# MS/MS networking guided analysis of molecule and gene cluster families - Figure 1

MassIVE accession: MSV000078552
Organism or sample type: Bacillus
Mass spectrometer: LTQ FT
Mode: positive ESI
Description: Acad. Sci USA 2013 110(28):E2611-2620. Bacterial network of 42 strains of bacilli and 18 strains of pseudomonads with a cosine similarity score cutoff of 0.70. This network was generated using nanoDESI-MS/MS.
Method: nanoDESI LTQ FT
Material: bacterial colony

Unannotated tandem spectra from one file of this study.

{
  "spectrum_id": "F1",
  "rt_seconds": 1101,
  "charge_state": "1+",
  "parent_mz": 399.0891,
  "ions": [[383.196,100],[268.177,86],[382.193,64],[384.158,37],[266.091,26],[357.169,20],[301.140,17],[265.109,15],[391.125,14],[246.083,14],[340.241,14],[343.228,13],[251.128,13],[392.020,13],[356.147,13],[269.217,13],[286.224,12],[341.211,12],[310.229,12],[365.296,12],[311.226,11],[271.161,11],[267.165,11],[250.065,10],[364.292,9],[370.310,9],[355.177,8],[270.106,8]]
}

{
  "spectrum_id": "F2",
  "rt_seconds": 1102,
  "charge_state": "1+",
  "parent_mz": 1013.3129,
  "ions": [[953.359,100],[851.294,75],[689.278,59],[954.380,51],[833.312,45],[852.367,45],[671.304,42],[509.235,33],[955.322,26],[834.348,25],[690.304,25],[527.253,22],[672.302,19],[853.358,18],[510.283,11],[835.325,11],[691.296,10],[347.253,9],[995.325,9],[893.399,9],[996.375,8],[673.317,8],[629.368,8],[528.250,7],[791.297,7],[956.362,6],[894.335,5],[854.348,5]]
}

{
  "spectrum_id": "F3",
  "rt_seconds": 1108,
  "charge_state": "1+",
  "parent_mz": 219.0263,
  "ions": [[201.209,100],[175.219,87],[200.062,39],[148.185,30],[210.032,27],[173.186,17],[202.206,10],[158.045,9],[159.081,8],[74.012,8],[182.165,7],[130.076,7],[184.029,7],[129.105,6],[155.074,6],[151.155,6],[133.136,4],[154.153,3],[187.970,2],[134.175,2],[97.092,2],[198.215,2],[114.870,2],[183.213,2],[131.047,2],[139.931,1],[195.121,1],[85.048,1]]
}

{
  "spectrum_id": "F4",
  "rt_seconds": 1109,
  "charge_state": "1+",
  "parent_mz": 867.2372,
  "ions": [[807.196,100],[705.201,47],[808.253,29],[687.346,16],[706.285,14],[543.219,13],[849.424,11],[848.624,10],[747.156,10],[850.412,8],[525.238,6],[746.540,5],[847.700,4],[688.305,4],[822.556,3],[725.899,3],[831.126,3],[793.093,2],[544.312,2],[676.306,2],[777.438,2],[686.374,2],[750.278,2],[775.762,2],[585.234,2],[719.396,2],[362.072,2],[792.052,2]]
}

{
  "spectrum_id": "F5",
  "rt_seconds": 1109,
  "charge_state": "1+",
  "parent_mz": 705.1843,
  "ions": [[687.345,100],[543.291,89],[686.417,82],[688.241,56],[525.147,51],[645.396,42],[685.294,36],[444.242,36],[362.141,32],[544.303,29],[585.048,28],[363.091,24],[629.401,20],[558.267,19],[658.525,18],[646.343,17],[575.288,17],[660.362,17],[381.314,17],[526.017,16],[557.151,16],[524.012,15],[659.468,15],[586.218,15],[644.588,14],[540.353,14],[619.591,14],[669.273,13]]
}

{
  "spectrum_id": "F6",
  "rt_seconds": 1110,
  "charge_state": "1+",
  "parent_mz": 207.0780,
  "ions": [[190.155,100],[123.049,97],[146.017,82],[162.102,80],[147.082,52],[84.053,51],[160.204,38],[135.167,36],[130.852,19],[175.138,16],[171.144,13],[97.010,12],[119.079,12],[199.137,11],[151.112,8],[163.102,6],[178.184,6],[102.022,4],[107.098,3],[80.965,3],[85.106,2]]
}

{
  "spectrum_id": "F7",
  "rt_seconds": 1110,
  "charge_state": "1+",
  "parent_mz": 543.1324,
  "ions": [[525.242,100],[362.135,85],[363.112,56],[524.387,53],[526.317,48],[381.252,46],[498.268,30],[499.411,23],[534.153,21],[382.278,17],[523.774,17],[296.107,17],[533.036,17],[428.285,17],[500.340,16],[507.371,16],[495.602,16],[482.218,16],[427.227,15],[506.202,15],[426.219,15],[425.224,15],[395.217,14],[411.197,14],[396.231,14],[497.357,13],[361.433,13],[534.991,13]]
}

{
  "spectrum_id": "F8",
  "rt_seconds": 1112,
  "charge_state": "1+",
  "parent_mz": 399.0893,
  "ions": [[265.203,100],[250.142,57],[381.205,43],[380.251,33],[382.119,32],[298.127,27],[219.071,18],[247.100,16],[229.176,12],[309.232,10],[308.291,10],[389.121,10],[218.129,10],[339.143,9],[354.095,8],[251.095,8],[355.182,8],[299.182,7],[390.166,7],[199.176,6],[253.121,6],[268.246,6],[211.211,6],[286.206,5],[270.119,5],[283.236,5],[362.421,5],[353.077,5]]
}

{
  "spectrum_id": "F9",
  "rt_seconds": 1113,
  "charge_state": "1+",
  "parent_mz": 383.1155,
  "ions": [[290.180,100],[362.173,97],[363.211,55],[320.104,25],[233.106,23],[364.237,23],[371.073,22],[321.181,21],[296.245,18],[336.199,17],[372.244,16],[235.169,15],[345.395,13],[300.160,12],[245.111,12],[156.099,11],[344.348,10],[234.248,9],[323.102,9],[217.147,9],[244.055,8],[297.116,8],[246.108,8],[303.126,8],[219.152,8],[291.057,7],[309.341,7],[264.204,7]]
}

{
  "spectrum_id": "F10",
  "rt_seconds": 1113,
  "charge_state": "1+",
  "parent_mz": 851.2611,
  "ions": [[689.271,100],[791.325,92],[527.264,68],[671.247,63],[509.229,58],[792.322,39],[690.315,35],[347.211,21],[672.246,21],[528.225,17],[510.285,15],[833.249,13],[629.297,10],[731.264,10],[365.169,9],[467.256,8],[834.285,6],[732.321,5],[348.169,4],[630.293,3],[761.258,2],[831.803,2],[569.265,1],[305.224,1],[366.243,1],[468.276,1],[407.268,1]]
}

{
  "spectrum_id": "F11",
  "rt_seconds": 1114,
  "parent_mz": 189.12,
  "ions": [[172.130,100],[129.047,92],[112.082,85],[171.148,59],[154.120,22],[130.066,12],[100.123,6],[72.080,3],[143.187,2],[173.125,2]]
}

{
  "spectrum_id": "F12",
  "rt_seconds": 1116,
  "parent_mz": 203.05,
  "ions": [[185.188,100],[143.086,40],[158.138,39],[184.239,28],[116.093,26],[193.823,21],[113.082,18],[186.147,12],[183.107,11],[182.102,11],[175.213,6],[191.973,6],[194.856,6],[159.143,5],[173.178,4],[161.003,3],[73.063,2],[126.886,2],[146.880,2],[140.925,1],[87.082,1]]
}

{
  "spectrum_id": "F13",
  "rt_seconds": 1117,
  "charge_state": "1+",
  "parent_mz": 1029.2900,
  "ions": [[969.306,100],[867.239,47],[970.292,25],[705.275,18],[849.287,15],[1011.271,10],[909.318,8],[868.375,6],[687.307,5],[543.213,3],[807.306,2],[850.366,2],[1012.417,2],[910.320,1]]
}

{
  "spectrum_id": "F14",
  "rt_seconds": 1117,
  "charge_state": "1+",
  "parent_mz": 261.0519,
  "ions": [[243.147,100],[244.132,73],[242.165,44],[148.170,38],[147.133,23],[172.119,18],[201.196,13],[200.104,12],[130.130,11],[224.255,10],[199.166,9],[225.114,9],[252.163,8],[81.047,7],[140.106,7],[191.955,7],[250.984,7],[226.172,7],[217.200,7],[203.170,4],[193.220,4],[156.132,4],[190.121,3],[127.134,3],[227.268,3],[198.228,3],[219.083,3],[220.220,3]]
}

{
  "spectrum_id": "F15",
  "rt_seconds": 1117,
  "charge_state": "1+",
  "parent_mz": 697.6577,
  "ions": [[678.294,100],[679.185,95],[527.263,94],[680.198,35],[653.350,30],[652.305,29],[637.229,28],[579.173,26],[681.090,25],[581.342,21],[534.301,21],[623.128,19],[636.205,18],[568.333,17],[660.508,16],[687.382,16],[569.357,16],[576.225,16],[551.020,16],[567.225,15],[429.289,15],[515.897,15],[624.114,14],[638.306,13],[639.371,12],[550.292,12],[595.750,12],[605.527,12]]
}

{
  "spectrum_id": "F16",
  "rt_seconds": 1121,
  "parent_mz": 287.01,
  "ions": [[241.069,100],[269.208,38],[171.117,22],[227.138,16],[268.171,14],[219.099,10],[118.059,9],[270.193,9],[186.069,6],[226.123,6],[140.160,5],[228.096,5],[277.981,4],[223.111,4],[277.093,4],[242.081,4],[208.108,4],[156.169,3],[251.277,3],[154.136,3],[273.064,3],[141.186,3],[209.171,2],[174.149,2],[243.094,2],[196.234,2],[212.195,2],[128.167,2]]
}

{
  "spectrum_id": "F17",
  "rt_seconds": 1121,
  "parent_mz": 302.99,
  "ions": [[256.966,100],[285.178,42],[284.192,20],[122.879,17],[213.134,11],[171.140,11],[286.219,11],[287.317,10],[245.115,9],[129.144,7],[147.084,6],[243.148,5],[258.215,4],[266.194,4],[242.121,4],[260.218,4],[182.137,4],[244.134,4],[259.089,3],[294.359,3],[203.166,3],[188.212,3],[273.161,3],[212.051,3],[172.221,3],[205.139,3],[246.046,2],[189.132,2]]
}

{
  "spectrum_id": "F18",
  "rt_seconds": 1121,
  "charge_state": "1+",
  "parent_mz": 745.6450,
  "ions": [[727.312,100],[728.345,69],[726.354,57],[625.088,22],[685.103,21],[616.419,21],[701.209,20],[630.289,20],[527.199,20],[598.166,18],[655.035,18],[700.470,17],[583.237,17],[565.189,17],[709.256,16],[626.502,15],[702.213,14],[717.187,14],[599.292,14],[559.179,13],[614.108,13],[615.394,13],[708.331,13],[613.016,12],[543.331,12],[671.317,12],[403.065,12],[670.587,11]]
}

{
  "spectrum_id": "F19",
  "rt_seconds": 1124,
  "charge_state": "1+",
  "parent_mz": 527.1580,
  "ions": [[365.190,100],[347.180,92],[509.243,54],[467.226,51],[366.243,15],[510.284,14],[468.299,9],[348.293,9],[508.202,6],[346.096,6],[305.213,5],[437.209,5],[407.206,5],[436.342,4],[203.195,4],[483.253,3],[408.201,3],[479.207,2],[280.231,2],[380.274,2],[185.153,2],[411.361,2],[491.351,2],[482.252,2],[379.235,2],[484.302,2],[516.686,2],[480.203,2]]
}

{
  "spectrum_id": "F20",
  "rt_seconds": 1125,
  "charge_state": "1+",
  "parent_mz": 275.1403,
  "ions": [[257.138,100],[158.152,76],[157.143,65],[228.121,62],[256.118,62],[156.115,52],[258.144,37],[259.292,33],[175.131,32],[215.170,29],[239.254,23],[207.079,21],[190.948,17],[265.110,17],[230.252,16],[265.927,15],[154.155,15],[229.118,14],[184.230,12],[216.221,11],[245.924,11],[212.253,10],[238.145,9],[217.124,8],[211.220,8],[231.206,8],[206.003,8],[199.959,8]]
}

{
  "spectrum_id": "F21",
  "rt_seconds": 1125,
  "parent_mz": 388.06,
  "ions": [[370.242,100],[208.084,88],[371.248,52],[369.159,42],[271.238,22],[270.108,22],[260.322,21],[328.058,21],[344.246,17],[288.165,16],[379.018,15],[298.199,15],[327.030,15],[343.202,15],[226.048,15],[352.265,14],[257.189,14],[227.166,13],[345.261,11],[379.820,9],[304.274,9],[372.195,8],[342.223,8],[272.113,8],[232.911,7],[307.226,7],[358.013,7],[306.319,7]]
}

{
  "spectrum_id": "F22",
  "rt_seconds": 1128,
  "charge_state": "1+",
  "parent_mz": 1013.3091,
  "ions": [[953.347,100],[851.272,86],[689.269,60],[833.332,48],[954.350,48],[671.306,43],[852.296,43],[509.255,39],[527.274,28],[834.343,25],[690.266,22],[672.318,14],[995.333,12],[510.349,11],[893.363,10],[347.194,10],[791.261,10],[629.250,8],[528.338,7],[894.371,6],[996.416,6],[792.328,6],[365.265,3],[630.385,3],[923.364,3],[467.290,2],[348.229,2],[993.900,2]]
}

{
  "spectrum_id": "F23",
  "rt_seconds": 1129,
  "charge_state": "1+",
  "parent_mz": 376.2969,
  "ions": [[357.224,100],[359.172,57],[358.173,43],[230.071,34],[258.298,23],[331.240,23],[345.184,22],[205.235,20],[246.193,17],[360.270,17],[368.307,16],[315.168,15],[317.175,14],[260.303,13],[339.396,13],[262.217,12],[332.312,11],[228.153,11],[226.236,11],[333.319,11],[188.157,11],[213.193,10],[329.217,10],[340.299,9],[147.177,9],[300.221,8],[195.094,8],[247.143,8]]
}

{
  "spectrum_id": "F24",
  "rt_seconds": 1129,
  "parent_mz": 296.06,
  "ions": [[237.071,100],[277.181,48],[278.164,25],[164.098,21],[162.087,18],[259.098,14],[182.194,9],[249.159,8],[166.162,7],[279.209,5],[252.171,5],[206.197,5],[211.185,4],[205.234,4],[250.121,4],[251.057,4],[260.193,4],[238.283,3],[195.165,3],[235.243,3],[241.255,3],[180.162,3],[265.149,2],[207.241,2],[129.138,2],[208.942,2],[148.138,1],[233.259,1]]
}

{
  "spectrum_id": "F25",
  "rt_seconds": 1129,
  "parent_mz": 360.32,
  "ions": [[341.236,100],[342.199,64],[343.119,61],[315.248,26],[350.257,22],[214.051,20],[246.167,16],[244.128,15],[129.123,14],[317.257,13],[226.125,13],[324.313,13],[228.099,13],[344.259,11],[350.903,10],[316.287,10],[299.247,10],[197.138,10],[230.179,10],[175.226,9],[268.980,9],[300.081,8],[296.121,8],[287.276,8],[213.053,8],[227.102,7],[179.128,7],[325.323,7]]
}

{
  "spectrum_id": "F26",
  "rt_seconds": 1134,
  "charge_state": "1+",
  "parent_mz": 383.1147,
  "ions": [[204.087,100],[203.072,99],[366.164,47],[367.227,32],[368.224,15],[324.290,11],[325.194,10],[286.044,9],[252.188,9],[287.176,8],[374.937,8],[140.089,7],[284.030,7],[340.228,7],[272.167,6],[237.075,6],[339.313,6],[369.177,6],[338.240,5],[349.322,5],[341.171,5],[375.676,4],[269.134,4],[238.122,4],[213.162,4],[205.144,4],[271.251,4],[323.391,4]]
}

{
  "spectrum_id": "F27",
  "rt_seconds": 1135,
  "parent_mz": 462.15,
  "ions": [[443.227,100],[444.246,49],[340.969,34],[417.278,23],[371.011,23],[314.214,22],[445.164,20],[425.315,19],[401.316,18],[330.256,16],[372.161,16],[442.539,14],[332.263,14],[426.372,14],[346.280,13],[452.476,13],[402.347,13],[298.316,12],[416.154,12],[305.254,12],[418.289,12],[299.244,12],[343.177,11],[385.121,11],[333.288,10],[373.307,10],[403.144,9],[393.181,9]]
}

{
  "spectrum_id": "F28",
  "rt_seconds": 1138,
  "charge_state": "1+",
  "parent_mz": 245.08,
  "ions": [[227.176,100],[226.232,71],[200.090,42],[185.221,33],[171.147,20],[209.248,16],[228.198,15],[118.095,13],[235.732,10],[184.124,10],[192.125,9],[186.129,6],[146.173,6],[169.210,6],[147.136,6],[130.156,6],[203.212,6],[148.156,5],[235.038,5],[198.207,5],[132.177,5],[201.984,5],[224.181,4],[201.127,4],[157.959,3],[210.160,3],[217.207,3],[176.959,3]]
}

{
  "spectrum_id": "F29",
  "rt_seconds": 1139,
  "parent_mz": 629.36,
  "ions": [[610.161,100],[569.294,75],[611.181,71],[467.130,55],[612.220,41],[509.211,38],[528.260,37],[584.292,32],[305.324,24],[592.172,22],[481.248,22],[347.197,20],[570.205,19],[508.033,18],[499.281,18],[407.157,16],[568.206,16],[510.245,16],[538.180,16],[553.208,16],[555.083,15],[583.563,14],[585.264,14],[513.300,14],[496.193,12],[465.891,12],[554.196,11],[468.283,11]]
}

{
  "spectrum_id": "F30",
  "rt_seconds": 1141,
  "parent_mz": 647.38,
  "ions": [[628.233,100],[629.258,39],[630.242,34],[602.248,30],[616.265,21],[572.833,20],[515.240,19],[603.232,19],[556.236,16],[586.273,14],[574.176,14],[633.340,14],[484.232,13],[604.293,13],[601.507,12],[571.996,12],[547.093,12],[514.136,11],[587.176,11],[610.240,11],[575.010,10],[526.127,10],[588.210,10],[517.293,10],[531.134,9],[385.169,9],[579.683,9],[584.157,9]]
}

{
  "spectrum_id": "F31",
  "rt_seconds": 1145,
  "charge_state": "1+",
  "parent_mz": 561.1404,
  "ions": [[543.144,100],[544.084,92],[542.129,88],[517.143,53],[399.172,24],[515.959,23],[501.097,19],[488.019,19],[432.278,19],[499.958,18],[518.353,18],[445.245,17],[443.079,14],[459.293,14],[441.194,13],[531.496,13],[489.208,13],[429.049,13],[311.109,13],[460.401,13],[398.343,13],[483.954,12],[479.413,12],[551.318,12],[525.378,12],[431.194,11],[446.060,11],[433.098,11]]
}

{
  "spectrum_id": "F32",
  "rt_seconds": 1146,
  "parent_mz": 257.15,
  "ions": [[140.085,100],[239.100,19],[197.194,11],[240.126,6],[167.128,5],[238.149,4],[213.264,4],[196.115,3],[214.171,3],[211.238,2],[241.236,2],[210.155,2],[198.148,1],[168.187,1],[154.129,1],[212.169,1],[124.098,1]]
}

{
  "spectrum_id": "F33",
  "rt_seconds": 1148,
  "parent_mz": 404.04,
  "ions": [[386.248,100],[385.241,91],[224.008,58],[288.297,22],[286.196,21],[217.161,21],[387.228,20],[368.209,18],[343.175,18],[344.145,17],[394.086,17],[359.152,16],[360.114,15],[223.076,15],[313.929,13],[230.181,12],[257.197,12],[242.196,12],[394.957,11],[357.114,11],[289.268,11],[275.310,11],[272.144,10],[361.274,9],[367.297,9],[245.968,8],[320.292,8],[335.129,8]]
}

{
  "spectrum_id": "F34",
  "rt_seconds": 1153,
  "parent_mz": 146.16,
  "ions": [[112.125,100],[86.074,20],[100.097,2]]
}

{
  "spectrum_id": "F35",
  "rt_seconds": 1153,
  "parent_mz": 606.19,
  "ions": [[587.177,100],[588.280,62],[434.261,38],[353.237,29],[515.244,28],[443.250,27],[459.167,25],[561.205,23],[596.705,22],[547.108,17],[589.351,15],[545.157,15],[458.221,15],[434.964,14],[575.226,13],[477.329,12],[486.332,12],[476.260,11],[559.242,11],[562.295,11],[468.295,11],[451.689,11],[490.389,11],[569.326,10],[283.212,10],[427.223,10],[505.033,10],[485.208,9]]
}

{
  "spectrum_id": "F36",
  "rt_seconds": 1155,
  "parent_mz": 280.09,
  "ions": [[221.052,100],[262.152,30],[261.117,25],[204.928,24],[233.129,10],[263.268,7],[234.062,6],[166.217,6],[220.195,6],[253.099,5],[219.195,5],[116.100,5],[149.170,5],[235.131,5],[236.164,4],[211.143,4],[182.071,4],[200.181,3],[140.185,3],[249.174,3],[195.203,3],[265.172,3],[271.279,3],[99.029,3],[206.166,2],[250.236,2],[189.013,2],[189.985,2]]
}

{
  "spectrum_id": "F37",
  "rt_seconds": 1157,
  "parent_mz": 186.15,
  "ions": [[168.018,100],[169.099,64],[167.042,38],[142.188,17],[157.126,9],[164.876,6],[176.090,6],[158.094,5],[155.097,5],[122.164,3],[139.183,3],[113.037,2],[149.190,2],[106.013,2],[176.890,2],[128.166,2],[138.182,2],[99.136,2],[156.080,2],[97.015,2],[165.882,1],[146.149,1]]
}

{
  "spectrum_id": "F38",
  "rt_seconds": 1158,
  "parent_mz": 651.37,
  "ions": [[632.209,100],[633.246,78],[590.025,35],[308.174,30],[576.013,29],[503.357,26],[606.114,26],[634.180,23],[489.234,22],[577.103,22],[593.005,21],[607.095,20],[591.122,20],[620.201,20],[488.264,19],[530.115,18],[551.348,18],[552.127,17],[608.304,17],[550.154,17],[533.265,16],[524.135,15],[622.314,14],[520.242,14],[592.136,14],[531.099,13],[578.054,12],[594.157,12]]
}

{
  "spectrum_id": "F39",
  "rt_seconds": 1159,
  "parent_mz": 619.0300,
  "ions": [[600.228,100],[601.230,70],[559.185,37],[574.182,28],[602.098,24],[609.066,24],[503.388,21],[490.249,16],[438.299,16],[558.171,16],[575.145,15],[546.146,15],[456.258,14],[544.441,13],[560.253,13],[471.126,13],[455.363,13],[582.319,11],[518.142,11],[576.357,11],[543.174,10],[451.246,10],[520.162,10],[484.326,9],[498.332,9],[556.299,9],[472.041,9],[375.207,9]]
}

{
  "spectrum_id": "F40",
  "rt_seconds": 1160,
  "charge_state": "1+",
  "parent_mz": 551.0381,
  "ions": [[532.233,100],[533.253,53],[208.049,34],[534.229,25],[506.213,21],[490.146,21],[388.051,20],[430.161,19],[370.144,19],[514.305,17],[435.299,14],[419.197,13],[507.255,12],[520.131,12],[451.053,11],[541.594,11],[421.187,11],[479.294,10],[429.346,9],[540.613,9],[466.055,9],[491.112,9],[423.291,8],[422.236,8],[528.364,8],[503.919,8],[450.213,8],[226.027,7]]
}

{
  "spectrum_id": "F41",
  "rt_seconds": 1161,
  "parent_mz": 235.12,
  "ions": [[118.116,100],[166.076,92],[217.184,58],[207.178,55],[216.108,28],[190.106,28],[218.162,24],[138.096,12],[163.145,12],[191.146,10],[167.127,9],[192.173,8],[179.233,7],[208.261,7],[174.111,5],[117.017,5],[188.243,5],[129.075,4],[198.215,4],[175.077,4],[176.166,2],[172.171,2],[122.155,2],[219.235,2],[136.163,2],[119.112,2],[123.131,1],[204.200,1]]
}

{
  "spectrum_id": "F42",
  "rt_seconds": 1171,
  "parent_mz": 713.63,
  "ions": [[694.452,100],[696.005,52],[695.328,47],[697.021,32],[527.283,28],[670.014,27],[592.183,23],[638.981,23],[565.035,22],[612.185,18],[669.077,18],[654.261,17],[550.203,17],[635.957,17],[650.396,17],[551.201,16],[653.304,15],[640.137,15],[594.935,15],[583.176,15],[623.220,14],[652.151,14],[668.131,14],[543.209,14],[637.754,14],[582.286,14],[682.730,13],[597.486,12]]
}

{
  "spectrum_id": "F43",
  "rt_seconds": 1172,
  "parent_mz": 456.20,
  "ions": [[438.286,100],[308.070,22],[437.372,17],[276.251,16],[275.103,13],[439.288,9],[420.213,6],[408.977,6],[294.229,6],[258.231,4],[365.964,4],[446.196,4],[446.942,4],[324.120,4],[410.077,4],[411.099,4],[337.139,3],[336.208,3],[365.106,3],[338.141,3],[309.144,3],[342.296,3],[395.248,3],[372.221,3],[421.378,3],[341.244,3],[419.289,2],[412.109,2]]
}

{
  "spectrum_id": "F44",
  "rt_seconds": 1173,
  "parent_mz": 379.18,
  "ions": [[361.215,100],[299.225,59],[217.144,33],[360.191,33],[173.183,26],[362.218,19],[343.162,13],[246.044,13],[302.201,11],[369.911,10],[281.303,10],[333.318,9],[319.124,9],[334.231,8],[335.161,8],[263.186,7],[317.222,7],[289.032,6],[232.044,6],[348.934,6],[284.250,6],[318.100,6],[288.043,6],[222.244,5],[112.126,5],[326.250,5],[239.155,5],[251.113,5]]
}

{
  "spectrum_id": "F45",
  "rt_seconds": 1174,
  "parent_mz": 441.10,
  "ions": [[423.197,100],[422.188,81],[308.135,44],[424.169,39],[380.191,32],[261.016,30],[260.151,24],[350.961,23],[396.294,22],[431.526,22],[294.234,21],[381.129,19],[293.081,19],[323.201,19],[156.032,17],[350.025,17],[394.097,16],[405.152,16],[278.140,14],[281.144,14],[322.163,14],[298.223,13],[140.182,13],[259.284,12],[311.212,12],[432.515,12],[404.133,12],[397.200,12]]
}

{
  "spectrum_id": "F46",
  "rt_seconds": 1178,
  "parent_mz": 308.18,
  "ions": [[208.086,100],[290.129,38],[289.265,33],[175.175,8],[247.116,8],[179.105,8],[190.204,7],[291.129,6],[263.236,6],[214.961,6],[261.152,6],[298.141,5],[192.064,5],[249.192,5],[235.182,5],[234.222,5],[272.198,4],[277.131,4],[298.922,4],[232.946,4],[140.094,4],[195.101,4],[248.087,3],[265.098,3],[178.190,3],[193.223,3],[239.124,3],[205.229,3]]
}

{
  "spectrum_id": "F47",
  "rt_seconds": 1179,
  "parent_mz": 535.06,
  "ions": [[516.174,100],[517.195,75],[192.143,75],[518.180,41],[365.177,30],[354.122,29],[490.345,24],[498.304,20],[387.146,20],[346.003,19],[419.227,19],[491.285,19],[475.388,18],[525.036,17],[368.176,16],[403.131,16],[499.288,15],[445.123,15],[525.856,15],[474.209,15],[414.346,14],[388.207,13],[372.240,12],[435.510,12],[416.169,12],[472.261,11],[402.212,11],[420.190,11]]
}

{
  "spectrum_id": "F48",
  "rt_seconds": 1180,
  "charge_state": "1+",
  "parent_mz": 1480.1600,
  "ions": [[1405.407,100],[1319.364,71],[1447.637,66],[1339.171,53],[1380.416,48],[1157.324,47],[1451.863,42],[1461.475,39],[1193.223,33],[1391.343,31],[1333.067,28],[1434.107,25],[1307.442,24],[1015.119,23],[833.530,23],[869.429,21],[1340.093,21],[1361.437,20],[1030.672,19],[1240.609,19],[1288.762,19],[995.326,18],[1155.166,18],[1120.295,17],[1208.716,17],[836.747,16],[868.340,16],[1322.967,16]]
}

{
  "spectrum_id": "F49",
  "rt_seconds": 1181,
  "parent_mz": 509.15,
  "ions": [[347.185,100],[490.215,40],[491.242,28],[427.247,12],[418.134,10],[408.092,10],[426.491,10],[464.281,8],[361.067,7],[499.588,7],[448.299,7],[379.151,7],[492.315,7],[329.117,7],[465.255,6],[362.175,6],[449.178,5],[380.291,5],[478.230,5],[419.043,5],[352.096,4],[472.245,4],[479.197,4],[336.376,4],[498.719,4],[463.212,4],[393.200,4],[390.076,4]]
}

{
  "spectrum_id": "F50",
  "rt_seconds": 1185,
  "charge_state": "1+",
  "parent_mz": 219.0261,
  "ions": [[175.074,100],[203.143,80],[202.130,66],[199.994,25],[204.158,18],[176.160,15],[163.017,13],[160.136,10],[177.039,10],[174.120,9],[148.904,9],[192.050,9],[161.148,9],[153.063,8],[200.909,6],[193.237,6],[135.022,6],[136.137,5],[86.063,5],[120.059,5],[137.096,4],[126.061,4],[172.157,4],[197.971,4],[173.169,3],[157.042,3],[186.185,3],[121.025,3]]
}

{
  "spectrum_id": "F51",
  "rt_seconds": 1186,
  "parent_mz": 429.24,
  "ions": [[410.213,100],[411.215,98],[249.063,69],[412.262,38],[248.055,28],[345.341,22],[339.256,20],[301.177,19],[338.262,19],[384.169,19],[368.258,18],[203.085,18],[419.160,18],[420.080,17],[383.147,16],[392.089,16],[386.143,15],[343.127,15],[266.219,14],[348.358,14],[393.249,13],[268.283,13],[299.253,13],[298.213,13],[385.175,12],[369.236,11],[382.369,11],[341.208,11]]
}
